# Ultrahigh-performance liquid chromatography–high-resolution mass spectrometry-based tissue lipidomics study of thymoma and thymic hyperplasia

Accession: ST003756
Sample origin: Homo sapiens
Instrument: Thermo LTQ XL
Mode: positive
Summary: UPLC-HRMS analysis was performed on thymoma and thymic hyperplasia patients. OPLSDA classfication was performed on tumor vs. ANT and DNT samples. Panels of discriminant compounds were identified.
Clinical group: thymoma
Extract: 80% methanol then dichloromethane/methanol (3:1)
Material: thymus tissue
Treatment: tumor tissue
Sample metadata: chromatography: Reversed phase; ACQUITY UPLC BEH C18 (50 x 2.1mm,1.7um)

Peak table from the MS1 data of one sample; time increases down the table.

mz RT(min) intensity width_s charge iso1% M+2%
718.517 9.82 1.2e4 17 - - -
768.437 9.83 2.2e4 5 - - -
590.559 9.85 2.6e4 14 1 33 -
797.576 9.85 1.9e4 5 - - -
526.290 9.85 1.7e4 13 1 32 -
796.646 9.86 1.2e4 15 - - -
882.602 9.88 5.5e4 15 1 52 12
769.533 9.88 3.8e4 10 - - -
850.628 9.88 1.3e4 8 1 41 -
827.631 9.89 2.7e4 10 1 27 -
786.672 9.89 1.9e4 6 - - -
628.511 9.89 1.8e4 20 - - -
685.557 9.89 1.8e4 15 - - -
776.615 9.91 5.8e4 12 1 49 13
104.070 9.91 1.6e4 13 - - -
530.322 9.91 1.4e4 14 1 38 -
733.620 9.92 1.1e5 12 1 35 10
889.646 9.92 1.5e4 20 - - -
429.403 9.92 1.5e4 12 - - -
146.164 9.92 1.4e4 14 - - -
764.616 9.92 1.2e4 22 - - -
826.629 9.94 5.0e4 12 - - -
145.169 9.96 2.2e4 19 - - -
174.160 9.96 2.2e4 13 - - -
838.609 9.96 1.8e4 4 - - -
862.628 9.97 4.2e4 20 - - -
872.648 9.97 3.4e4 12 1 57 16
820.581 9.97 2.9e4 13 - - -
609.601 9.97 1.4e4 9 1 49 -
802.573 9.99 1.3e4 13 1 70 -
779.564 10.02 3.0e4 13 - - -
863.631 10.02 2.5e4 15 - - -
821.584 10.02 1.7e4 14 - - -
718.605 10.02 1.5e4 9 - - -
552.533 10.05 7.4e4 15 1 27 -
198.677 10.06 1.6e4 11 - - -
196.795 10.08 2.8e4 7 - - -
812.318 10.09 1.5e4 17 - - -
688.195 10.11 2.8e4 14 1 40 -
755.566 10.11 1.8e4 15 - - -
812.840 10.11 1.8e4 17 - - -
776.524 10.11 1.3e4 13 - - -
748.618 10.12 1.3e4 12 - - -
836.652 10.12 1.2e4 11 - - -
812.561 10.14 7.3e4 16 1 62 -
848.648 10.14 2.5e4 15 1 53 -
812.441 10.14 2.4e4 17 1 53 -
812.411 10.14 1.9e4 5 3 147 -
198.678 10.14 1.8e4 10 - - -
812.309 10.14 1.4e4 18 - - -
812.211 10.14 1.3e4 16 - - -
771.572 10.15 8.3e4 19 1 26 -
834.593 10.15 4.0e4 25 - - -
813.546 10.15 3.9e4 16 - - -
604.500 10.15 1.9e4 18 - - -
812.252 10.15 1.5e4 13 - - -
812.958 10.15 1.5e4 22 2 83 -
835.664 10.15 1.4e4 11 - - -
605.518 10.15 1.3e4 14 - - -
714.541 10.15 1.3e4 15 1 48 -
812.264 10.15 1.2e4 17 - - -
712.233 10.15 1.2e4 17 1 72 -
850.568 10.15 1.2e4 14 - - -
203.156 10.17 4.3e4 20 - - -
196.797 10.17 3.3e4 12 - - -
198.680 10.17 2.0e4 14 - - -
812.886 10.17 1.7e4 13 - - -
812.341 10.17 1.6e4 15 2 95 -
812.359 10.17 1.5e4 11 2 101 -
812.896 10.17 1.5e4 15 1 61 51
813.433 10.17 1.3e4 12 2 70 -
813.844 10.17 1.2e4 9 - - -
813.792 10.17 1.2e4 19 - - -
796.605 10.18 2.3e4 13 - - -
838.649 10.18 1.9e4 16 - - -
915.662 10.18 1.7e4 14 - - -
812.323 10.18 1.7e4 10 2 143 -
203.282 10.18 1.7e4 14 - - -
812.300 10.18 1.4e4 14 - - -
752.525 10.18 1.2e4 9 - - -
273.493 10.20 2.2e4 11 - - -
203.407 10.20 2.1e4 20 - - -
812.369 10.20 1.9e4 16 2 83 -
812.350 10.20 1.5e4 21 2 104 -
794.712 10.20 1.4e4 11 - - -
429.305 10.20 1.4e4 4 - - -
812.288 10.20 1.3e4 12 - - -
812.544 10.21 7.8e4 17 - - -
745.618 10.21 5.3e4 18 - - -
813.560 10.21 3.6e4 14 1 38 -
812.460 10.21 3.3e4 15 3 77 -
812.403 10.21 2.5e4 12 2 54 -
928.581 10.21 2.0e4 13 - - -
812.395 10.21 1.8e4 21 1 53 -
766.534 10.21 1.8e4 18 - - -
812.271 10.21 1.6e4 9 - - -
813.760 10.21 1.6e4 16 - - -
198.675 10.21 1.6e4 3 - - -
812.233 10.21 1.4e4 17 - - -
814.836 10.21 1.4e4 16 - - -
